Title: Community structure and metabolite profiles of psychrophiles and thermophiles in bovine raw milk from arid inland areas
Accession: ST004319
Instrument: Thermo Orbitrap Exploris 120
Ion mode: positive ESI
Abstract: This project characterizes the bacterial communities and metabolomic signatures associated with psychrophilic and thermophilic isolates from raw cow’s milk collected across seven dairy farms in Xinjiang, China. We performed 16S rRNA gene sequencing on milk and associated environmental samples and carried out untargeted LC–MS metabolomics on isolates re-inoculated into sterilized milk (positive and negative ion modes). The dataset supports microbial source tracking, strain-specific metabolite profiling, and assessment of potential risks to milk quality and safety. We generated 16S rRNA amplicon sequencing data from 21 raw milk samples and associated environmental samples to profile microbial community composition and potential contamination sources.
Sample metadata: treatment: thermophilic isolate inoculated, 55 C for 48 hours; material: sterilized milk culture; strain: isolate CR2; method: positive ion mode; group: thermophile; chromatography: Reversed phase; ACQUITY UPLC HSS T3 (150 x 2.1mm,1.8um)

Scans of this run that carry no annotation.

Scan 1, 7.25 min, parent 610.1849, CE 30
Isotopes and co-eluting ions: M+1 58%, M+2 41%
# Mass	int
592.2654	4
560.2349	5
550.2717	4
549.2422	10
497.2708	8
441.2092	4
418.9965	16
415.0378	8
400.9846	20
356.0707	19
355.0705	100
344.9766	12
300.0628	5
299.0622	40
286.0109	10
285.0101	72
281.0513	16
268.9778	5
266.9992	8
240.0941	4
239.0952	36
225.0436	5
221.0847	35
167.0558	11
149.0451	26
114.0735	10
91.0575	21
73.0469	63

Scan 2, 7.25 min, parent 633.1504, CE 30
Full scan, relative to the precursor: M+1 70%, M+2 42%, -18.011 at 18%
# Mass	int
633.1512	100
615.5792	2
597.5685	2
358.0718	2
357.0690	3
301.0579	2
287.0081	2
264.2693	2
121.1015	1
81.0701	2
73.0472	2

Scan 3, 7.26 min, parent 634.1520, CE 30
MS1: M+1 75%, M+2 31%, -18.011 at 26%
# Mass	int
634.1515	100
616.5884	2
615.5896	2
597.5730	2
567.9449	1
359.9157	2
264.2688	2
258.2973	1
174.1908	1
146.9789	2
89.0599	2
78.0089	2

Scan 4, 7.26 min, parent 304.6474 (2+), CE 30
# Mass	int
531.2425	4
515.2440	6
266.6263	7
266.1244	19
258.6282	8
258.1265	22
257.6212	4
257.1192	6
252.1260	10
251.6231	4
249.1218	5
245.6196	11
245.1181	22
244.1271	5
243.6217	29
243.1207	100
242.2472	4
238.1283	10
237.1189	5
236.1131	9
231.1214	3
212.2375	12
90.9770	4

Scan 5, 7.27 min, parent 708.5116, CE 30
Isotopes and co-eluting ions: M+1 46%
# Mass	int
608.3968	5
607.3918	17
552.3322	15
551.3289	60
496.2696	21
495.2662	100
439.2036	17

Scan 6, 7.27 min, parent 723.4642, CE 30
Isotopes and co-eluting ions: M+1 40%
# Mass	int
723.4667	100
523.2870	1
505.3488	1
495.2673	1
469.2409	1
455.2257	2
437.2869	1

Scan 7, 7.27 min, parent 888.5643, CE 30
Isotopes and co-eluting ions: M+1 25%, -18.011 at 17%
# Mass	int
888.5766	6
860.5699	5
859.5652	8
828.5700	5
611.2763	6
610.2711	44
609.2664	100
608.2595	67
607.2541	22
593.2675	8
592.2640	31
591.2605	34
581.2674	12
580.2642	12
560.2375	11
559.2336	13
551.2646	5
550.2516	35
549.2439	86
548.2385	70
547.2343	22
532.2426	16
531.2396	20
521.2502	6
520.2410	5
515.2437	5
503.2443	5
475.2100	4

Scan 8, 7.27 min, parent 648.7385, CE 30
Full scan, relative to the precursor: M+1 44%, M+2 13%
# Mass	int
648.7384	100
72.0839	5

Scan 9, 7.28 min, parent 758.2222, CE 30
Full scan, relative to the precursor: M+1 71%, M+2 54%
# Mass	int
415.0372	10
360.0283	5
359.0288	31
355.0706	9
344.9771	12
341.0181	8
322.0790	3
300.0624	6
299.0620	44
285.0098	8
281.0515	13
239.0954	12
225.0433	13
221.0846	11
184.0735	100
167.0556	12
149.0450	18
114.0733	5
91.0575	7
86.0964	5

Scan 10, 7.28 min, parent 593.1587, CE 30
# Mass	int
560.2341	12
533.2510	16
532.2425	23
486.2406	7
456.1207	12
418.9953	12
400.9879	8
356.0704	16
355.0707	59
344.9766	12
299.0628	39
286.0093	15
285.0098	100
281.0512	11
268.9798	10
257.0803	20
239.0949	29
221.0844	22
167.0556	12
154.0417	9
149.0450	14
114.0734	29
91.0576	45
73.0469	73
65.9661	27

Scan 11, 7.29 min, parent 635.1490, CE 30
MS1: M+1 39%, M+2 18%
# Mass	int
635.1494	100
368.8198	2
218.8504	2
184.0733	22

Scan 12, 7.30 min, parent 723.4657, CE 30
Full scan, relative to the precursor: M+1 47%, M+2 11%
# Mass	int
723.4656	100
523.2883	1
505.3506	1
469.2404	1
455.2252	2
437.2877	1

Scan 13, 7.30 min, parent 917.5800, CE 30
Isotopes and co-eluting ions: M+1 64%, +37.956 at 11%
# Mass	int
886.5552	6
885.5536	12
830.5712	9
799.5524	10
640.2849	14
639.2820	60
638.4839	4
634.4531	4
608.2589	13
607.2552	56
606.2477	25
580.2658	36
579.2608	100
566.2478	15
565.2450	71
553.2768	12
552.2727	68
551.2659	69
548.2397	5
547.2349	18
521.2550	22
520.2479	7
504.2486	8
503.2447	37
480.2525	10
479.2445	4
465.2282	5
317.2088	5

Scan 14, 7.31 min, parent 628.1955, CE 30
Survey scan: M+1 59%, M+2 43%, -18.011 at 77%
# Mass	int
492.2749	5
360.0286	5
359.0287	26
356.0709	19
355.0704	100
341.0184	13
300.0630	4
299.0619	35
286.0127	6
285.0100	56
281.0517	14
268.9805	4
266.9994	7
225.0434	14
224.0644	5
223.0639	45
167.0563	5
149.0450	9
114.0735	8
91.0574	12
73.0469	52

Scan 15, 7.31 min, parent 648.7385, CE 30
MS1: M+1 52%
# Mass	int
648.7388	100
340.3946	1
264.2676	1
72.0839	4

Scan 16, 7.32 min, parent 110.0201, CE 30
# Mass	int
110.0202	42
99.0135	4
90.0083	4
88.0043	5
87.0041	100
86.0065	4
77.9988	54
68.9934	3
42.0340	27

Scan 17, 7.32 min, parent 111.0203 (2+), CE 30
# Mass	int
154.9905	8
131.9744	13
113.9638	33
111.0204	10
100.5099	4
99.5123	17
99.0134	8
98.5121	61
90.5070	5
90.0081	7
89.5068	60
89.0020	3
88.0043	16
87.5056	9
87.0041	100
78.5004	3
77.9988	53
69.0700	4
68.9934	4

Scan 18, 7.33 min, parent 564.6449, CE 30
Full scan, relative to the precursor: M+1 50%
# Mass	int
564.6447	100
310.3125	2
298.3112	1
282.2794	2
71.0855	1

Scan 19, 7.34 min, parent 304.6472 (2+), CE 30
# Mass	int
515.2450	6
273.1313	4
266.6266	9
266.1234	30
258.6281	7
258.1260	27
257.6195	4
257.1180	11
252.6282	3
252.1266	9
251.6231	5
249.1212	5
245.6196	8
245.1179	30
244.1270	6
243.6226	31
243.1207	100
238.1279	10
237.1206	6
236.1132	10
235.6064	4
212.2372	4

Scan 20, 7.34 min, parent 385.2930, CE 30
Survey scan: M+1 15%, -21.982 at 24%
# Mass	int
385.2928	100
264.2672	1
184.0737	1
109.1014	1
69.0699	1
57.0698	1

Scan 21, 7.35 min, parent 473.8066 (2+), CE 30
# Mass	int
927.1122	11
624.3218	37
609.2670	18
608.2601	37
607.2601	100
579.2621	23
575.2297	21
565.2977	33
564.2963	91
547.2341	22
540.2684	23
539.2625	68
538.2545	52
537.2539	89
504.2590	12
503.2445	31
495.2743	12
215.5984	12
172.1159	17
147.0444	43
111.1169	43

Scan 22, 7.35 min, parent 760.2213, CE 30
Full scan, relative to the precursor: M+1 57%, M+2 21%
# Mass	int
417.0366	5
416.0390	5
415.0370	6
361.0269	14
360.0297	14
359.0294	23
356.0714	5
355.0717	7
346.9752	5
344.9771	8
341.0181	6
301.0607	13
300.0625	18
299.0623	35
285.0103	9
282.0527	5
281.0518	12
240.0965	5
239.0955	12
225.0435	13
221.0851	9
185.0773	14
184.0736	100
167.0559	15
149.0452	22
114.0734	7
91.0575	7
86.0964	6

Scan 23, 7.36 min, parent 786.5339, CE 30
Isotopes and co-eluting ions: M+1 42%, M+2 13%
# Mass	int
607.3924	5
552.3313	6
551.3296	28
496.2692	10
495.2666	57
439.2047	10
184.0737	55
124.0871	100
86.0969	3

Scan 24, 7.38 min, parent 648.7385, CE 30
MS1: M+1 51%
# Mass	int
648.7383	100
72.0839	4

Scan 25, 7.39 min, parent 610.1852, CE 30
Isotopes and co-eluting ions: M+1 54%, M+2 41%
# Mass	int
560.2381	10
550.2726	7
549.2408	14
532.2436	6
497.2723	17
496.2719	7
441.2095	9
440.2080	7
418.9963	15
415.0363	9
400.9848	16
356.0709	20
355.0706	100
344.9776	11
300.0648	7
299.0621	41
286.0106	9
285.0102	76
281.0511	14
266.9995	7
239.0954	37
225.0434	5
221.0847	35
167.0553	11
149.0451	26
114.0735	11
91.0575	21
73.0469	62

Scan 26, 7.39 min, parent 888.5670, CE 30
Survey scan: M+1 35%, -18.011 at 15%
# Mass	int
888.5747	6
860.5681	5
859.5654	7
828.5731	5
611.2747	6
610.2713	47
609.2667	100
608.2599	67
607.2542	23
593.2656	7
592.2642	31
591.2606	36
582.2692	4
581.2675	12
580.2643	11
560.2380	12
559.2347	14
551.2676	5
550.2519	32
549.2438	88
548.2386	69
547.2348	21
532.2432	17
531.2399	22
521.2493	6
520.2434	5
515.2450	4
503.2450	6

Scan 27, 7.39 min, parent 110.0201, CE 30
# Mass	int
110.0202	41
99.0136	5
98.0139	3
90.0084	4
88.0043	5
87.0041	100
86.0065	4
77.9988	53
68.9934	4
42.0339	27

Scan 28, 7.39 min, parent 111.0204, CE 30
# Mass	int
111.0203	7
99.0134	7
96.0095	4
90.0083	6
89.0020	4
88.0042	15
87.0041	100
77.9988	52
69.0700	4
68.9933	4
42.0339	29

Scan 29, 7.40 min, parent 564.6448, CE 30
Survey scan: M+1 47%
# Mass	int
564.6447	100
310.3125	2
298.3111	1
282.2797	2

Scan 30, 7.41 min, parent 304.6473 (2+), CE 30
# Mass	int
515.2522	4
266.6255	5
266.1234	22
259.1310	3
258.6283	9
258.1259	27
257.6188	6
257.1165	10
252.6277	3
252.1259	8
249.1216	4
245.6202	6
245.1187	20
244.1260	6
243.6226	35
243.1211	100
238.1283	7
237.1212	5
236.1124	12
235.6116	3
231.1219	4

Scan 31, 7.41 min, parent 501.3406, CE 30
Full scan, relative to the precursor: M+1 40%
# Mass	int
501.3383	100
443.3352	6
433.2200	1
432.2242	1
410.2248	1
366.1707	1
325.1431	2
320.1394	3
319.1368	27
319.0923	2
303.1389	1
261.1299	2
145.0666	1
109.0882	2
108.0808	4
93.0698	1

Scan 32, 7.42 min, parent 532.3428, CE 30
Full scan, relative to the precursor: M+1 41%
# Mass	int
532.3361	100
514.3311	15
504.3511	10
491.2975	11
490.2956	41
472.2857	10
464.2793	12
450.2661	14
397.2220	18
396.2178	70
356.1866	43
354.1696	21
342.1697	11
338.1753	14
328.1924	58
274.1078	14
262.1069	12
260.0921	16
224.0931	11
222.0770	13
194.0818	34
135.1171	63
120.0893	16
119.0857	69
107.0857	46
93.0701	50
79.0544	18
69.0699	18

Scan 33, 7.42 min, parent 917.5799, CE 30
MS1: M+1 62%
# Mass	int
886.5551	11
641.2893	30
640.4902	12
640.2856	54
639.4960	54
639.2875	23
609.2626	25
608.2584	52
607.2536	45
581.2684	48
580.2646	100
579.2612	47
567.2516	24
566.2480	71
565.2456	39
554.2787	21
553.2754	78
552.2703	97
551.2659	42
548.2378	17
547.2347	11
522.2578	23
521.2542	21
505.2534	11
504.2481	35
503.2448	22
480.2496	11
321.2402	21

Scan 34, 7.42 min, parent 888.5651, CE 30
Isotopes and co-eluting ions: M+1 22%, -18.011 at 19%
# Mass	int
888.5687	6
860.5684	5
859.5644	8
828.5712	5
611.2739	6
610.2710	46
609.2664	100
608.2596	67
607.2537	23
593.2659	8
592.2638	31
591.2603	34
581.2664	12
580.2640	12
560.2380	12
559.2342	15
551.2679	5
550.2515	32
549.2437	90
548.2383	72
547.2344	23
532.2427	17
531.2396	21
521.2484	7
520.2419	5
516.2468	4
515.2436	5
503.2443	6

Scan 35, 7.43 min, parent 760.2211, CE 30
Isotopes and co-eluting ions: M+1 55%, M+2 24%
# Mass	int
417.0372	8
416.0388	8
415.0377	9
361.0270	20
360.0296	20
359.0292	32
356.0707	8
355.0703	11
345.9770	6
344.9774	11
341.0178	8
301.0605	20
300.0630	25
299.0623	54
285.0100	12
283.0509	6
282.0519	9
281.0516	17
239.0954	18
225.0431	18
221.0849	13
190.0716	6
185.0772	13
184.0737	100
167.0557	21
149.0452	27
114.0736	13
91.0575	15

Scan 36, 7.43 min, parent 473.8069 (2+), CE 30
# Mass	int
625.3170	9
624.3209	29
608.2587	28
607.2589	100
592.2971	11
579.2645	13
575.2296	26
565.2990	38
564.2975	63
548.2380	14
547.2328	20
539.2645	44
538.2557	38
537.2484	71
503.2430	21
391.0624	9
389.1383	16
165.0551	16
147.0441	26
111.1169	33

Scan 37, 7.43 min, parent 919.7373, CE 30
# Mass	int
919.7441	100
887.5601	11
832.5753	8
801.5600	7
641.2886	24
640.4958	14
640.2870	20
639.4962	50
637.4796	8
635.4666	7
609.2622	20
608.2584	28
607.2531	14
582.2739	9
581.2679	39
580.2650	38
579.2621	11
567.2516	22
566.2479	24
565.2461	11
554.2794	20
553.2748	44
552.2701	39
551.2650	12
522.2567	9
505.2505	9
504.2482	14
321.2403	15

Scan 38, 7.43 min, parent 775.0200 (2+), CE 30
# Mass	int
911.6276	12
886.5896	13
853.5917	12
795.5366	11
776.5619	22
663.4521	8
609.2911	19
608.3987	12
608.2867	53
607.3959	27
607.2808	15
592.2665	25
591.2620	73
559.2350	9
552.3330	24
551.3298	62
548.2654	8
531.2367	13
525.3468	8
496.2688	23
495.2667	100
440.2094	15
439.2059	23
317.0240	6
243.1137	6
184.0733	68

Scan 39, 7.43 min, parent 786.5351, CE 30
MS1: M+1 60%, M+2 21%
# Mass	int
786.5418	12
607.3892	5
552.3322	7
551.3284	23
496.2691	8
495.2667	48
439.2025	9
184.0736	54
125.0713	3
124.0871	100

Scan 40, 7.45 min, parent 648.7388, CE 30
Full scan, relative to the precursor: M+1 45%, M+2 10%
# Mass	int
648.7382	100
72.0839	5

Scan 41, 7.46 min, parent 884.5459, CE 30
# Mass	int
857.5574	10
797.5359	3
607.2543	82
606.2482	26
579.2603	18
547.2336	100
519.2401	6

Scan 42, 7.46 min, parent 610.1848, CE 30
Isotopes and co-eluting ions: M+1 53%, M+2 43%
# Mass	int
560.2370	7
550.2625	7
549.2397	16
532.2437	7
497.2722	13
496.2675	6
441.2106	7
440.2097	5
418.9961	16
415.0381	7
400.9849	18
356.0713	18
355.0706	100
344.9768	12
300.0627	6
299.0620	40
286.0109	11
285.0100	76
281.0517	16
268.9789	5
266.9998	8
239.0953	37
221.0848	34
167.0556	12
149.0450	24
114.0735	11
91.0575	21
73.0469	68

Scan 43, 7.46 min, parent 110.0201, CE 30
# Mass	int
110.0201	44
99.0135	4
90.0084	4
88.0042	6
87.0041	100
86.0065	3
77.9988	51
68.9934	4
42.0339	27

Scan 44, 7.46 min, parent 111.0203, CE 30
# Mass	int
111.0203	10
99.0135	7
96.0094	4
90.0082	6
89.0020	4
88.0042	17
87.0041	100
77.9988	49
68.9933	4
42.0339	28

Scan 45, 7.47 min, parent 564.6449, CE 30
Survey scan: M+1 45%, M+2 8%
# Mass	int
564.6446	100
310.3117	2
298.3107	1
282.2787	2

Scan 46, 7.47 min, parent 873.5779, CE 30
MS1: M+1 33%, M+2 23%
# Mass	int
873.5766	12
596.2855	4
595.2816	41
594.2786	100
593.2741	74
592.2695	16
535.2607	19
534.2586	48
533.2554	25

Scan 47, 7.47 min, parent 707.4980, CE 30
# Mass	int
707.4955	16
607.3917	17
552.3324	9
551.3289	62
496.2694	14
495.2662	100
439.2038	16

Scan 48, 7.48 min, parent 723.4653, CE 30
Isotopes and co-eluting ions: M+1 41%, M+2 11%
# Mass	int
723.4666	100
637.3931	1
523.2878	1
495.2651	1
491.3358	1
469.2416	1
455.2254	2
437.2876	1
255.2322	1
120.9662	1

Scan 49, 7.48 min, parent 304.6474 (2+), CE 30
# Mass	int
515.2478	5
266.6273	8
266.1230	20
258.6293	11
258.1270	27
257.6210	4
257.1193	9
252.1268	11
249.1212	4
245.6198	10
245.1182	34
244.1256	3
243.6228	33
243.1207	100
238.1284	6
237.6207	6
237.1216	6
236.1131	14
235.6093	6
231.1219	4

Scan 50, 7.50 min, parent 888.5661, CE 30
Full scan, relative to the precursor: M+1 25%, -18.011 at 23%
# Mass	int
888.5682	5
860.5692	5
859.5645	9
828.5707	4
611.2770	5
610.2711	45
609.2664	100
608.2595	67
607.2541	22
593.2667	7
592.2639	30
591.2604	36
581.2672	12
580.2640	11
579.2599	4
560.2374	12
559.2343	14
551.2633	4
550.2516	30
549.2435	86
548.2383	73
547.2347	21
532.2427	17
531.2394	22
521.2498	7
520.2434	5
515.2441	5
503.2441	5

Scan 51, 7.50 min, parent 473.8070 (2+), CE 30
# Mass	int
625.3207	15
624.3214	32
608.2617	34
607.2590	100
579.2673	16
575.2323	15
565.2998	25
564.2983	76
547.2347	15
540.2693	12
539.2653	45
538.2548	36
537.2510	77
503.2458	18
234.8945	10
228.0180	10
162.6855	9
147.0446	15
111.1172	39

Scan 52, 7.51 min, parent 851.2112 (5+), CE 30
# Mass	int
2250.2864	99
1225.6046	100
854.0970	83
356.8646	85
333.4017	96
332.4426	72
330.9417	79
304.0166	94
255.6554	96
